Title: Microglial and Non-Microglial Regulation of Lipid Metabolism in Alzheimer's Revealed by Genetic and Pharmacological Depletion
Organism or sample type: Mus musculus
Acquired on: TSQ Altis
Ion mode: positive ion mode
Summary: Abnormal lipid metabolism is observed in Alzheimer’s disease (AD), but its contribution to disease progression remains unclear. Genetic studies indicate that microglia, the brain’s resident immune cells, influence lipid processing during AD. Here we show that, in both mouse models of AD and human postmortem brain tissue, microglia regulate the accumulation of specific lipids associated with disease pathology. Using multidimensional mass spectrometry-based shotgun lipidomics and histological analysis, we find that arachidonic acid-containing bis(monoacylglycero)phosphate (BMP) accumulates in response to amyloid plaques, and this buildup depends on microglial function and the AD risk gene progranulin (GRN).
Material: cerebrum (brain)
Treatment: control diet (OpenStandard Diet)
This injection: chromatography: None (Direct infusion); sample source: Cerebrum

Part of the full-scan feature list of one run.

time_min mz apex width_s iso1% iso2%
5.30 905.7 2.5e5 265 - -
5.30 714.6 2.4e5 270 - -
5.32 968.9 3.2e5 17 - -
5.32 861.6 3.0e5 38 - -
5.32 617.5 2.9e5 47 - -
5.32 898.8 2.6e5 9 - -
5.32 964.8 2.5e5 12 - -
5.33 874.5 3.1e5 268 - -
5.33 952.3 2.9e5 10 - -
5.33 727.5 2.7e5 22 - -
5.33 717.8 2.6e5 10 - -
5.33 917.6 2.6e5 47 - -
5.33 728.4 2.5e5 30 - -
5.34 629.5 3.9e5 292 - -
5.34 908.2 3.1e5 6 - -
5.34 864.1 2.6e5 8 - -
5.34 958.6 2.5e5 16 - -
5.34 965.2 2.4e5 28 - -
5.36 665.1 3.3e5 2 - -
5.36 904.8 3.0e5 16 - -
5.36 667.1 2.9e5 16 - -
5.36 691.2 2.8e5 7 - -
5.36 885.7 2.8e5 274 - -
5.36 639.3 2.5e5 275 - -
5.37 844.3 3.8e5 19 81 -
5.37 673.2 3.8e5 24 - -
5.37 866.5 3.7e5 70 - -
5.37 923.2 3.5e5 10 - -
5.37 709.5 3.4e5 271 - -
5.37 859.1 3.1e5 28 - -
5.37 846.2 2.8e5 7 - -
5.37 891.6 2.8e5 273 - -
5.37 931.4 2.6e5 17 - -
5.37 609.3 2.6e5 15 - -
5.37 886.2 2.5e5 13 - -
5.37 916.1 2.5e5 3 - -
5.38 731.9 3.0e5 22 - -
5.38 974.8 2.9e5 11 90 -
5.38 618.8 2.8e5 17 - -
5.38 900.9 2.7e5 15 - -
5.38 869.7 2.6e5 20 - -
5.40 750.5 5.1e5 270 - -
5.40 746.2 5.1e5 35 - -
5.40 896.3 3.0e5 24 - -
5.40 862.5 2.8e5 27 - -
5.40 882.3 2.6e5 18 - -
5.40 969.9 2.5e5 42 - -
5.40 925.0 2.5e5 267 - -
5.41 601.3 2.8e5 266 - -
5.41 926.2 2.6e5 280 - -
5.42 918.2 3.4e5 14 - -
5.42 826.1 3.0e5 16 - -
5.42 702.9 2.9e5 10 - -
5.42 873.5 2.7e5 16 - -
5.42 691.4 2.4e5 7 - -
5.42 945.0 2.4e5 13 - -
5.44 896.7 2.7e5 8 - -
5.44 882.7 2.6e5 31 - -
5.45 722.5 6.5e5 271 - -
5.45 604.6 3.6e5 5 - -
5.45 899.4 3.5e5 7 - -
5.45 710.2 3.1e5 5 - -
5.45 857.5 2.9e5 42 - -
5.45 911.8 2.8e5 30 - -
5.45 602.6 2.5e5 273 - -
5.46 868.6 4.8e5 7 - -
5.46 855.2 3.2e5 5 - -
5.46 887.7 2.7e5 53 - -
5.46 699.0 2.6e5 13 - -
5.46 924.4 2.6e5 11 - -
5.46 713.8 2.5e5 5 - -
5.46 935.0 2.5e5 10 - -
5.46 629.9 2.5e5 10 - -
5.48 731.6 4.2e5 38 - -
5.48 828.6 4.1e5 277 - -
5.48 707.3 3.0e5 17 - -
5.48 895.5 2.7e5 295 - -
5.48 955.4 2.6e5 6 - -
5.48 601.8 2.6e5 7 - -
5.48 608.3 2.5e5 10 - -
5.49 929.6 3.0e5 43 - -
5.49 888.4 2.8e5 276 - -
5.49 886.6 2.6e5 22 - -
5.49 910.4 2.6e5 51 - -
5.49 948.1 2.5e5 38 - -
5.49 612.1 2.5e5 10 - -
5.50 914.8 4.4e5 321 - -
5.50 844.3 3.5e5 4 - -
5.50 971.3 3.4e5 11 70 -
5.50 884.5 3.1e5 280 - -
5.50 620.1 2.4e5 30 - -
5.52 743.6 7.0e5 13 48 -
5.52 730.3 4.1e5 16 - -
5.52 856.7 3.4e5 8 - -
5.52 907.7 3.2e5 13 - -
5.52 903.6 2.7e5 37 - -
5.53 990.6 3.7e5 6 - -
5.53 858.6 3.3e5 283 - -
5.53 671.4 3.1e5 26 - -
5.53 943.7 2.8e5 42 - -
5.53 902.9 2.7e5 17 - -
5.53 701.9 2.5e5 14 - -
5.53 715.1 2.4e5 9 - -
5.54 710.9 4.1e5 6 - -
5.54 898.6 3.5e5 56 - -
5.54 727.7 3.0e5 51 - -
5.54 718.2 2.7e5 14 - -
5.54 981.7 2.6e5 41 98 -
5.54 892.8 2.5e5 38 - -
5.56 723.6 1.2e6 27 - -
5.56 747.9 4.2e5 20 - -
5.56 870.9 3.1e5 30 - -
5.56 699.4 2.9e5 73 - -
5.56 827.0 2.6e5 13 - -
5.56 676.3 2.6e5 25 - -
5.56 716.2 2.5e5 33 - -
5.57 822.7 6.6e5 59 70 -
5.57 959.8 3.0e5 44 76 -
5.57 729.3 3.0e5 280 - -
5.57 922.5 2.9e5 35 - -
5.57 637.9 2.5e5 8 - -
5.57 918.7 2.5e5 41 - -
5.58 786.6 8.9e5 283 - -
5.58 824.6 4.5e5 40 75 -
5.58 940.8 3.3e5 38 - -
5.58 899.4 3.2e5 15 - -
5.58 880.1 2.5e5 24 - -
5.60 871.7 3.5e5 15 - -
5.60 908.6 2.7e5 38 - -
5.60 948.7 2.5e5 277 - -
5.60 836.9 2.5e5 10 - -
5.60 941.3 2.4e5 23 - -
5.61 749.5 4.0e5 285 - -
5.61 603.7 3.4e5 7 - -
5.61 677.3 2.8e5 28 - -
5.61 878.8 2.8e5 12 - -
5.61 729.6 2.5e5 18 - -
5.61 928.9 2.4e5 21 - -
5.62 778.7 6.7e5 39 - -
5.62 639.0 3.3e5 13 62 -
5.62 687.6 3.2e5 18 - -
5.62 951.7 2.7e5 45 66 -
5.62 985.5 2.5e5 9 - -
5.64 914.1 3.2e5 10 - -
5.64 659.6 2.6e5 32 - -
5.64 875.3 2.6e5 18 - -
5.64 908.0 2.5e5 9 - -
5.65 931.0 4.1e5 18 - -
5.65 853.5 3.1e5 43 - -
5.65 745.2 2.9e5 25 - -
5.65 634.9 2.6e5 17 - -
5.65 687.2 2.6e5 9 - -
5.65 893.8 2.5e5 27 - -
5.66 907.3 2.9e5 10 - -
5.66 966.5 2.6e5 10 - -
5.66 891.2 2.5e5 22 - -
5.66 857.0 2.5e5 10 - -
5.68 748.1 3.9e5 9 - -
5.68 925.7 3.4e5 10 - -
5.68 651.4 3.1e5 29 - -
5.68 919.6 3.0e5 17 - -
5.68 629.1 2.8e5 6 - -
5.68 877.2 2.5e5 8 - -
5.68 991.3 2.4e5 20 88 -
5.69 887.0 4.8e5 3 54 -
5.69 646.8 2.8e5 6 - -
5.69 990.9 2.7e5 10 - -
5.69 992.6 2.7e5 12 - -
5.69 651.8 2.5e5 23 - -
5.70 723.6 1.0e6 38 - -
5.70 830.7 4.3e5 41 - -
5.70 904.6 3.3e5 14 - -
5.70 658.8 2.7e5 6 - -
5.70 923.2 2.5e5 10 - -
5.70 961.6 2.4e5 22 - -
5.72 703.6 4.0e5 4 - -
5.72 749.1 3.6e5 14 - -
5.72 702.5 3.1e5 17 - -
5.72 698.5 3.0e5 331 - -
5.72 651.1 2.6e5 9 - -
5.72 939.2 2.4e5 5 - -
5.73 662.7 4.2e5 6 51 -
5.73 623.7 2.9e5 22 - -
5.73 631.0 2.9e5 10 - -
5.73 957.6 2.7e5 6 - -
5.73 881.2 2.6e5 29 - -
5.73 662.2 2.5e5 8 - -
5.74 969.5 3.7e5 15 - -
5.74 718.0 3.1e5 10 - -
5.74 675.5 3.0e5 6 - -
5.74 847.2 2.7e5 10 - -
5.74 977.5 2.6e5 37 - -
5.74 853.8 2.5e5 7 - -
5.76 857.8 3.9e5 10 - -
5.76 856.5 3.4e5 14 - -
5.76 620.3 2.4e5 12 - -
5.77 631.6 5.6e5 41 - -
5.77 945.7 3.6e5 37 - -
5.77 947.4 3.2e5 6 67 -
5.77 630.5 3.1e5 32 - -
5.77 637.1 3.0e5 21 - -
5.77 843.8 2.7e5 5 - -
5.77 670.9 2.6e5 11 - -
5.77 927.1 2.5e5 30 - -
5.77 944.8 2.5e5 15 - -
5.78 810.4 4.3e5 8 - -
5.78 710.8 4.1e5 22 - -
5.78 898.4 3.7e5 12 - -
5.78 996.7 3.5e5 4 - -
5.78 718.7 2.9e5 31 - -
5.78 719.9 2.8e5 24 - -
5.80 830.2 4.1e5 22 - -
5.80 859.6 3.7e5 49 - -
5.80 730.1 3.2e5 9 - -
5.80 940.4 2.6e5 30 - -
5.80 727.0 2.5e5 6 - -
5.81 733.5 3.4e5 26 - -
5.81 884.8 3.0e5 22 - -
5.81 905.1 2.8e5 7 - -
5.81 635.4 2.5e5 11 - -
5.82 722.2 5.2e5 17 - -
5.82 651.6 4.2e5 15 - -
5.82 854.3 4.1e5 7 - -
5.82 669.7 3.9e5 9 - -
5.82 845.7 3.5e5 18 - -
5.82 934.1 2.5e5 14 - -
5.84 668.5 3.9e5 5 - -
5.84 827.6 3.2e5 41 - -
5.84 928.6 3.0e5 22 - -
5.84 988.7 2.9e5 10 82 -
5.84 924.6 2.5e5 31 - -
5.84 715.9 2.5e5 24 - -
5.85 868.7 2.9e5 40 - -
5.85 954.8 2.6e5 22 - -
5.85 862.0 2.5e5 6 - -
5.86 734.5 9.7e5 294 - -
5.86 778.9 6.1e5 7 - -
5.86 730.8 5.8e5 14 - -
5.86 674.6 5.0e5 14 - -
5.86 880.6 3.1e5 43 - -
5.86 869.7 3.0e5 18 - -
5.86 745.2 2.9e5 28 - -
5.86 729.2 2.9e5 23 - -
5.86 864.2 2.7e5 18 74 -
5.88 901.9 2.5e5 15 - -
5.89 894.2 4.1e5 6 - -
5.89 996.2 3.0e5 6 - -
5.89 863.5 2.9e5 30 - -
5.89 866.1 2.7e5 11 - -
5.91 913.8 8.4e5 38 - -
5.91 748.5 4.8e5 297 - -
5.91 912.9 3.9e5 17 - -
5.91 889.5 2.9e5 25 - -
5.91 906.7 2.9e5 10 - -
5.91 950.9 2.6e5 19 85 -
5.91 650.9 2.6e5 10 - -
5.91 870.1 2.6e5 15 - -
5.91 998.8 2.5e5 32 - -
5.92 963.6 2.8e5 38 80 -
5.92 943.0 2.6e5 54 - -
5.92 894.5 2.5e5 35 - -
5.92 939.8 2.5e5 24 - -
5.92 948.7 2.4e5 14 - -
5.92 924.3 2.4e5 7 - -
5.93 856.4 3.3e5 18 - -
5.93 861.7 2.8e5 11 - -
5.93 886.2 2.7e5 7 - -
5.93 846.9 2.6e5 10 - -
5.95 723.2 5.7e5 7 - -
5.95 707.5 4.2e5 70 - -
5.95 824.1 3.5e5 12 - -
5.95 732.1 3.1e5 11 - -
5.95 671.5 2.9e5 17 - -
5.95 882.1 2.5e5 9 - -
5.96 750.6 5.5e5 20 - -
5.96 748.2 4.6e5 42 - -
5.96 953.3 3.3e5 37 - -
5.96 952.8 3.2e5 14 - -
5.96 878.8 3.1e5 27 - -
5.96 892.5 2.7e5 24 - -
5.96 986.3 2.6e5 56 84 -
5.96 883.8 2.6e5 14 - -
5.96 972.6 2.5e5 22 - -
5.97 884.5 3.1e5 20 69 -
5.97 691.2 2.9e5 25 - -
5.97 983.7 2.9e5 44 - -
5.97 956.4 2.9e5 11 82 -
5.97 636.5 2.7e5 14 - -
5.97 881.7 2.7e5 42 - -
5.97 941.7 2.7e5 18 - -
5.97 688.5 2.6e5 12 - -
5.99 824.7 3.5e5 42 - -
5.99 880.1 2.9e5 11 - -
5.99 920.7 2.7e5 59 - -
5.99 943.8 2.6e5 22 - -
5.99 952.4 2.6e5 18 - -
5.99 978.4 2.5e5 50 - -
5.99 616.7 2.5e5 38 - -
5.99 621.5 2.4e5 7 - -
6.00 778.4 8.7e5 32 - -
6.00 650.6 3.2e5 9 - -
6.00 870.6 3.2e5 77 - -
6.00 937.8 3.1e5 19 - -
6.00 716.7 3.0e5 23 - -
6.00 706.6 2.9e5 45 - -
6.00 687.9 2.9e5 38 - -
6.00 888.6 2.8e5 75 - -
6.00 973.5 2.6e5 68 - -
6.00 906.1 2.6e5 28 - -
6.00 940.8 2.5e5 14 - -
6.00 920.8 2.5e5 14 - -
6.01 777.6 7.1e5 6 - -
6.01 726.6 3.9e5 11 - -
6.01 730.4 3.9e5 9 - -
6.01 857.0 3.0e5 12 81 -
6.03 893.7 3.3e5 13 - -
6.03 896.5 3.1e5 17 - -
6.03 711.9 3.0e5 12 - -
6.03 895.7 2.9e5 39 - -
6.03 707.1 2.7e5 15 - -
6.03 721.3 2.7e5 6 - -
6.03 626.0 2.7e5 9 - -
6.03 944.4 2.6e5 17 - -
6.03 977.9 2.5e5 42 - -
6.04 883.4 3.4e5 25 - -
6.04 928.2 3.3e5 19 - -
6.04 946.7 3.0e5 30 - -
6.04 935.7 2.6e5 61 - -
6.04 886.1 2.6e5 11 - -
6.04 917.6 2.4e5 10 - -
6.05 915.1 4.1e5 6 - -
6.05 710.3 3.7e5 6 - -
6.05 877.8 2.8e5 12 - -
6.05 729.6 2.8e5 22 - -
6.05 623.1 2.6e5 10 - -
6.05 923.3 2.6e5 6 - -
6.07 826.7 4.2e5 63 - -
6.07 645.2 3.0e5 14 - -
6.07 876.3 2.9e5 12 - -
6.07 930.3 2.7e5 12 - -
6.07 976.8 2.6e5 308 - -
6.07 720.5 2.6e5 11 - -
6.08 947.8 4.1e5 18 - -
6.08 635.1 3.6e5 30 - -
6.08 730.9 3.3e5 4 - -
6.08 929.1 2.6e5 13 - -
6.09 645.6 4.6e5 21 63 -
6.09 631.3 4.5e5 22 - -
6.09 827.6 3.6e5 34 - -
6.09 916.6 2.6e5 6 - -
6.09 962.5 2.6e5 12 - -
6.09 634.2 2.4e5 42 - -
6.11 637.4 4.9e5 9 - -
6.11 615.2 3.7e5 51 - -
6.11 887.6 3.2e5 18 - -
6.11 902.6 3.1e5 52 - -
6.11 616.1 3.1e5 5 - -
6.11 965.7 2.5e5 76 - -
6.11 974.5 2.5e5 48 - -
6.12 750.2 4.2e5 14 - -
6.12 896.5 3.5e5 34 - -
6.12 859.2 2.8e5 30 - -
6.12 869.3 2.7e5 16 - -
6.12 621.1 2.6e5 19 - -
6.12 874.3 2.6e5 6 79 -
6.13 929.4 3.1e5 9 - -
6.13 936.6 2.7e5 37 - -
6.13 862.1 2.6e5 11 - -
6.15 897.9 5.4e5 14 - -
6.15 897.1 3.7e5 10 - -
6.15 892.5 2.9e5 42 - -
6.15 879.6 2.6e5 318 - -
6.15 619.1 2.6e5 25 - -
6.15 958.4 2.5e5 30 - -
6.15 714.4 2.5e5 21 - -
6.16 865.7 5.0e5 8 - -
6.16 830.8 4.0e5 13 - -
6.16 623.4 3.2e5 313 - -
6.16 867.6 3.1e5 18 - -
6.16 931.4 2.7e5 49 - -
6.16 948.7 2.7e5 18 - -
6.16 979.1 2.7e5 9 - -
6.16 923.0 2.5e5 17 - -
6.16 611.2 2.5e5 17 - -
6.16 666.9 2.4e5 45 - -
6.17 846.4 6.8e5 9 66 -
6.17 615.6 6.4e5 4 45 -
6.17 885.6 3.2e5 46 - -
6.17 892.3 2.6e5 9 - -
6.17 928.7 2.4e5 7 - -
6.17 658.8 2.4e5 38 - -
6.19 746.3 5.4e5 18 - -
6.19 777.0 5.3e5 6 - -
6.19 717.1 3.5e5 18 - -
6.19 900.6 3.3e5 51 - -
6.19 863.7 2.9e5 24 - -
6.19 703.9 2.6e5 55 - -
6.19 904.9 2.6e5 18 - -
6.19 987.6 2.6e5 27 - -
6.19 906.6 2.5e5 9 - -
